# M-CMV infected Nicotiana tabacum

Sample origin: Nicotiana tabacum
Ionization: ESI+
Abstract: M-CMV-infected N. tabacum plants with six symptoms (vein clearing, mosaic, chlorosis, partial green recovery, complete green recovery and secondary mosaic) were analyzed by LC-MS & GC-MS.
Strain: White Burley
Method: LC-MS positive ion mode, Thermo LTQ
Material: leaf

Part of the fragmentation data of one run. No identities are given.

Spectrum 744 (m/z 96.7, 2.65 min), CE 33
mz,intensity
96.9,100
68.9,1

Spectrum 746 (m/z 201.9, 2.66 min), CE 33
mz,intensity
184.9,100
184.0,31
183.0,14
174.1,6
169.9,4
168.8,9
166.8,6
159.1,7
156.1,6
145.0,9

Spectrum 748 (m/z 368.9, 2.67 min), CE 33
mz,intensity
185.1,100
110.1,5

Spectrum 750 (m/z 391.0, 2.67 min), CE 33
mz,intensity
207.0,100
206.0,8

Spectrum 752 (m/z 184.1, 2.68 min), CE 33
mz,intensity
167.1,36
166.0,10
156.9,3
109.9,100
109.1,29

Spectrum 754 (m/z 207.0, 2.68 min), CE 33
mz,intensity
191.2,11
190.0,14
189.1,100
188.2,90
176.0,13
175.0,23
173.9,63
170.9,21
151.2,15
123.1,11

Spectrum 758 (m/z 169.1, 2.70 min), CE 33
mz,intensity
151.0,100
150.0,22
141.1,3

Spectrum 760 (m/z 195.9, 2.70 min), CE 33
mz,intensity
181.7,7
178.0,5
177.0,5
163.9,100
163.3,24
138.0,8

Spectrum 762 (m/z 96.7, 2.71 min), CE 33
mz,intensity
96.9,100
69.0,1

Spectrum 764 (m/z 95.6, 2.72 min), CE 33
mz,intensity
95.9,99
95.0,100

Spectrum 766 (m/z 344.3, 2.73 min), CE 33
mz,intensity
327.2,100

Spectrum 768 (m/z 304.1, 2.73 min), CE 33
mz,intensity
286.9,100
286.3,20
285.3,4
271.3,4
199.1,21

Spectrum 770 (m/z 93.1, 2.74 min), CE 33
mz,intensity
93.1,100
61.0,3

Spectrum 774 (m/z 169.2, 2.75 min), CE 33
mz,intensity
152.0,15
150.9,100
150.0,30
141.1,8

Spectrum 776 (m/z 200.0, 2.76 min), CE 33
mz,intensity
182.9,11
153.9,100

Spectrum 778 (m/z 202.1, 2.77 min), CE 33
mz,intensity
185.0,11
184.0,3
157.0,3
156.0,100
154.9,28
153.9,5

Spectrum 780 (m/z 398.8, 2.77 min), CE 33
mz,intensity
200.1,100
153.9,14

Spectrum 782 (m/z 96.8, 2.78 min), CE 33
mz,intensity
96.9,100
96.0,29

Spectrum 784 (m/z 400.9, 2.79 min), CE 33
mz,intensity
202.0,20
201.0,56
200.1,100
156.1,4
155.0,5
154.0,12

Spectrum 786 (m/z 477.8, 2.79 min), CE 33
mz,intensity
467.8,67
462.1,60
461.2,100
460.2,62
459.3,90
440.9,63
412.7,58
396.5,80
395.7,42
296.2,42

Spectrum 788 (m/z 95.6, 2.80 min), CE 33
mz,intensity
96.0,55
95.0,100

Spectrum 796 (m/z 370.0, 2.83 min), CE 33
mz,intensity
352.8,7
335.2,100
177.0,4

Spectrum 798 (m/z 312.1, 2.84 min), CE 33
mz,intensity
295.0,100
294.2,13
162.8,7

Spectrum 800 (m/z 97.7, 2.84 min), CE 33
mz,intensity
98.0,100
70.0,1
68.9,3
54.9,3

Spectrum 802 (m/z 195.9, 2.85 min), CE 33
mz,intensity
181.5,5
178.1,6
177.1,6
163.9,100
163.1,16

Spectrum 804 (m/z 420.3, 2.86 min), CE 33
mz,intensity
295.0,100
277.0,18
270.9,24
259.1,47
253.1,14
241.1,8
217.0,15
205.1,11
163.0,7
145.0,11

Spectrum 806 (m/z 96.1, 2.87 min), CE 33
mz,intensity
95.8,100
67.9,1

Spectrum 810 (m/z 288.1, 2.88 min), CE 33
mz,intensity
270.8,100
253.1,65
252.4,19
235.0,14
217.0,8
179.9,6
160.9,8

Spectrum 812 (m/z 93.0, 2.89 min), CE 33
mz,intensity
93.0,100
74.9,2
60.9,2

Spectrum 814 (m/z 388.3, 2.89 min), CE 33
mz,intensity
371.2,100
327.3,8

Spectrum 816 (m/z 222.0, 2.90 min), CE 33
mz,intensity
204.9,100
186.9,10

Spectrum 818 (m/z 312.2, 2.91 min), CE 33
mz,intensity
294.9,100
163.1,8

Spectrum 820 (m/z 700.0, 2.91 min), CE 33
mz,intensity
667.5,5
520.8,10
519.9,7
358.9,11
341.2,86
323.2,19
291.3,11
271.1,5
235.0,100
205.1,9

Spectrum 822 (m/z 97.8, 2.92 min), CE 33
mz,intensity
97.9,100
68.9,2
55.0,2

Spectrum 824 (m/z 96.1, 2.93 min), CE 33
mz,intensity
95.9,100
95.0,73

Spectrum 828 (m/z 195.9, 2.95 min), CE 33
mz,intensity
181.7,4
178.1,4
177.1,5
164.0,100
163.1,13

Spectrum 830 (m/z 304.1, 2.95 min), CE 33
mz,intensity
286.9,100
286.3,22
199.2,16
198.6,4

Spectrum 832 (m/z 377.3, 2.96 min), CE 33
mz,intensity
360.3,3
359.3,16
244.1,14
243.2,100

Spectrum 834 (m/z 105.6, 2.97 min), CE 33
mz,intensity
105.9,100
89.0,2
87.9,5
86.9,3
72.9,2

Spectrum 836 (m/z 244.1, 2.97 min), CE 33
mz,intensity
227.0,11
199.0,6
198.1,100

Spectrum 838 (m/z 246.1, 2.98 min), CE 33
mz,intensity
228.9,11
201.0,7
200.0,100
199.1,12

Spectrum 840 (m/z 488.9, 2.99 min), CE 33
mz,intensity
245.9,88
244.9,13
244.0,100
200.0,15
198.0,19

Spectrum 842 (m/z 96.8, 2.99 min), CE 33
mz,intensity
96.9,100
69.0,1

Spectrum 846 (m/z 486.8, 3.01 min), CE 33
mz,intensity
476.9,12
470.6,5
469.7,8
468.4,4
447.8,4
440.1,11
404.4,4
311.2,6
244.0,100
198.1,20

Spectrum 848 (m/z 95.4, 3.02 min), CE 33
mz,intensity
95.9,76
94.9,100

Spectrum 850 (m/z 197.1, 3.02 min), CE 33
mz,intensity
180.1,4
179.0,100
178.0,57
163.9,4
151.0,6
150.1,3

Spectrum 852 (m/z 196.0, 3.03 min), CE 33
mz,intensity
179.1,4
177.9,100
164.0,5
149.9,6

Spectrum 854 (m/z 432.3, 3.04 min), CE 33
mz,intensity
415.4,100
414.4,13
396.1,4
270.2,56
269.5,5
252.0,63
235.2,3
234.1,67
216.1,11
198.0,6

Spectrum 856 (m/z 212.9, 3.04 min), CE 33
mz,intensity
196.0,12
195.1,100
194.3,38
181.0,46
180.0,27
177.2,28
169.1,7
167.0,8
130.0,10
127.9,26

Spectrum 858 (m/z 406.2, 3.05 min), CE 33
mz,intensity
389.0,7
375.3,15
374.3,100
227.0,37
209.1,95
167.2,4
151.1,5

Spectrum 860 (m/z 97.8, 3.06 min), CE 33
mz,intensity
97.9,100
79.0,1
68.8,3
54.9,2

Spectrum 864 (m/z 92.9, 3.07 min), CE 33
mz,intensity
92.9,100
75.0,1
74.0,1
64.0,1
60.8,1
56.9,1

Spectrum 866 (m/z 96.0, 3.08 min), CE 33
mz,intensity
95.9,100
94.9,87

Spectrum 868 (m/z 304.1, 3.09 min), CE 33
mz,intensity
286.8,100
285.2,4
199.2,17

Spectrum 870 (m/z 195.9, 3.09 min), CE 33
mz,intensity
181.7,6
178.1,5
177.2,5
163.9,100
163.1,13

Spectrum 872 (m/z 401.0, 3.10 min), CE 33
mz,intensity
382.8,19
382.0,9
352.1,100
351.4,34
294.9,40
250.8,63
190.0,42
174.1,31
162.9,12
122.0,9

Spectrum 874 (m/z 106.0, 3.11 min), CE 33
mz,intensity
105.9,100
88.9,4
88.0,7
87.1,3
72.9,2
59.8,3

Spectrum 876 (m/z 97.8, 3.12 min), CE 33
mz,intensity
97.9,100
68.9,3
54.9,2

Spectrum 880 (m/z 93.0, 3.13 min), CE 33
mz,intensity
92.8,100
91.0,2
74.9,2
60.9,1

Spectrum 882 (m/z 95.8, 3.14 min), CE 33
mz,intensity
95.9,100
66.9,1

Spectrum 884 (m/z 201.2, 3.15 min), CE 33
mz,intensity
184.0,100

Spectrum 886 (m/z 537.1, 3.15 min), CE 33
mz,intensity
519.2,100
505.3,5
503.1,4
375.2,55
357.3,20
343.2,34
301.2,3
281.2,5

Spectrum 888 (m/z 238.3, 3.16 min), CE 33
mz,intensity
221.1,18
220.2,100
203.1,4
202.1,6
192.1,7
109.9,36
108.0,4
96.0,35

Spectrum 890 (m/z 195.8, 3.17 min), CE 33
mz,intensity
181.9,4
178.1,5
177.1,5
163.8,100
162.8,13

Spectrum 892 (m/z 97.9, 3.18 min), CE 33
mz,intensity
97.9,100
68.9,3
54.8,2

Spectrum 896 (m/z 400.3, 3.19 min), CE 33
mz,intensity
382.9,15
295.1,100
277.1,10
259.1,42
251.1,44
250.4,8
241.1,6
238.1,6
163.0,18
145.1,9

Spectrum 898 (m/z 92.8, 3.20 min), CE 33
mz,intensity
93.1,100
73.8,1
61.0,1

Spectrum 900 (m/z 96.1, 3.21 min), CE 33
mz,intensity
96.0,100
95.0,81

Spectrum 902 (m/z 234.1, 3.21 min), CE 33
mz,intensity
217.0,100

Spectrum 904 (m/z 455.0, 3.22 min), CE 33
mz,intensity
239.0,100

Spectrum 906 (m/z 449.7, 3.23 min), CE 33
mz,intensity
440.5,47
439.3,44
433.5,60
432.6,55
431.6,33
430.5,50
418.1,31
411.6,52
368.5,100
367.7,45

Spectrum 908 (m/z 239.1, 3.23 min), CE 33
mz,intensity
222.1,23
221.1,100
220.3,23
211.2,18
197.2,60
194.0,14
192.1,11
175.1,10
119.0,9
107.0,12

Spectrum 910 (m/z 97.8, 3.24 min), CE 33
mz,intensity
98.0,100
70.0,1
68.9,4
54.9,2

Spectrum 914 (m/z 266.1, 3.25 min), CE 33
mz,intensity
231.1,100

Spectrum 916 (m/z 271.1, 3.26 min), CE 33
mz,intensity
253.1,17
252.0,12
227.1,69
225.2,25
209.0,100
194.2,26
181.0,25
167.0,53
149.1,23
127.0,80

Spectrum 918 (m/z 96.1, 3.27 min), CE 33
mz,intensity
95.9,100
94.9,75

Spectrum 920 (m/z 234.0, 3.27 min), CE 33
mz,intensity
217.1,100

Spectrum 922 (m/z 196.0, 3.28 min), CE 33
mz,intensity
181.7,6
178.1,5
177.1,5
163.9,100
163.2,14

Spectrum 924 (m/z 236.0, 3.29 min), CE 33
mz,intensity
218.6,9
159.0,100

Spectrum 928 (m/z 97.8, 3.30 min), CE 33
mz,intensity
97.9,100
69.9,1
68.9,3
54.9,2

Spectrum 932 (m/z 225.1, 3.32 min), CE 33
mz,intensity
207.1,100
123.0,29
85.0,3

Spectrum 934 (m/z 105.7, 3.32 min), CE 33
mz,intensity
105.9,100
88.9,3
87.8,5
86.9,5
73.0,2
59.8,2

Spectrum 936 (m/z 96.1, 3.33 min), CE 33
mz,intensity
95.9,100
94.9,77

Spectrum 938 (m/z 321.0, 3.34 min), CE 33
mz,intensity
302.9,26
182.0,100

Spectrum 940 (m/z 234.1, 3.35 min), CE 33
mz,intensity
217.1,100

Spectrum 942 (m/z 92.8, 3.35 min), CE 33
mz,intensity
93.0,100
90.9,1
64.1,1
61.9,1

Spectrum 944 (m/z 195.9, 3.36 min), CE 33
mz,intensity
181.7,5
178.0,5
177.0,4
163.9,100
163.2,21

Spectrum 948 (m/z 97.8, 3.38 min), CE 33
mz,intensity
97.9,100
95.0,1
69.0,3
54.8,3

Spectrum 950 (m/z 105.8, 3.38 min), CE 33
mz,intensity
106.0,100
88.9,4
88.0,7
87.0,3
73.0,2
60.0,2

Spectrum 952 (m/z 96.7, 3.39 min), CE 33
mz,intensity
97.0,100
68.9,1

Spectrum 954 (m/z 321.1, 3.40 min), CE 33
mz,intensity
303.0,15
182.0,100
164.0,3

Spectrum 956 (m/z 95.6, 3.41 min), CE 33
mz,intensity
95.9,100
94.9,71

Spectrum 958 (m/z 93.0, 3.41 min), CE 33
mz,intensity
93.1,100
75.1,1
73.1,1
62.0,1
60.9,1

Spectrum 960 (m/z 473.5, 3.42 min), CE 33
mz,intensity
375.5,5
164.1,9
163.1,100

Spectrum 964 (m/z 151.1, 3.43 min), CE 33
mz,intensity
151.1,23
124.1,28
123.0,100

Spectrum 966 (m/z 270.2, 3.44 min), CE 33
mz,intensity
251.9,72
83.9,100

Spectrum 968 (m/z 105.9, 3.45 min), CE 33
mz,intensity
106.0,100
87.9,8

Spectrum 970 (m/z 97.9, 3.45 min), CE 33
mz,intensity
97.9,100
68.9,3
54.9,2

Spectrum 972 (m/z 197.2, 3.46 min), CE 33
mz,intensity
179.1,100
163.9,11
161.0,10
135.0,55

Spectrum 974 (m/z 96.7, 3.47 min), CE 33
mz,intensity
97.0,100
69.0,1

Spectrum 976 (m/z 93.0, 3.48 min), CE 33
mz,intensity
93.0,100
60.6,2

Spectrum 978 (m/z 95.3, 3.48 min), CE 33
mz,intensity
94.9,88
94.0,100

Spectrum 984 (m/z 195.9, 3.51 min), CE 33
mz,intensity
181.9,4
178.0,5
177.1,4
163.9,100
163.2,23

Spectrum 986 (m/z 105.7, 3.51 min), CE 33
mz,intensity
105.9,100
88.9,3
88.0,6
86.8,3
76.9,1
73.0,2
60.0,3

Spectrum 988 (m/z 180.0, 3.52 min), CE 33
mz,intensity
163.0,100
162.2,21
161.0,11
151.0,8
148.0,5
147.0,4
135.0,6
134.0,35
132.9,45
131.9,10

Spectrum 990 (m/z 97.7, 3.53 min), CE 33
mz,intensity
97.9,100
68.9,3

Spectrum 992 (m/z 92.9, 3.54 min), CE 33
mz,intensity
92.8,100
90.9,1
75.0,1
60.8,2

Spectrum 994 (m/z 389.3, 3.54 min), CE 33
mz,intensity
372.3,40
371.3,76
370.5,8
344.3,8
343.3,15
326.3,22
325.4,44
314.4,31
313.3,100
312.3,6

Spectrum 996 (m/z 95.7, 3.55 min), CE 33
mz,intensity
95.9,100
94.9,76

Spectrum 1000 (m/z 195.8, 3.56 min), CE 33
mz,intensity
181.9,4
179.0,3
178.1,9
177.0,6
163.9,100
163.0,21

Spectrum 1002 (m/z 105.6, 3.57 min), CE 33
mz,intensity
105.9,100
87.8,7
87.0,2
72.9,3
59.8,2

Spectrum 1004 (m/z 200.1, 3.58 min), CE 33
mz,intensity
182.0,100
181.0,4

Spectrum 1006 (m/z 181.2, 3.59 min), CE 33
mz,intensity
162.1,3
136.0,4
135.0,35
134.1,100
133.0,54

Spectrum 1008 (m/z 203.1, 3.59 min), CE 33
mz,intensity
184.9,14
183.9,3
176.8,4
167.9,4
160.0,13
159.0,100

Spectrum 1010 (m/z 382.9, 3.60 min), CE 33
mz,intensity
203.1,100
202.3,8

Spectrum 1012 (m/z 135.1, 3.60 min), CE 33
mz,intensity
135.1,100
88.9,2

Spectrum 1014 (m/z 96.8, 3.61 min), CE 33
mz,intensity
97.0,100
79.1,1
74.0,1
69.0,1

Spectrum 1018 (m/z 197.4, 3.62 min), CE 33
mz,intensity
181.1,100
180.0,51
179.0,6
165.1,6
163.9,10
163.0,9
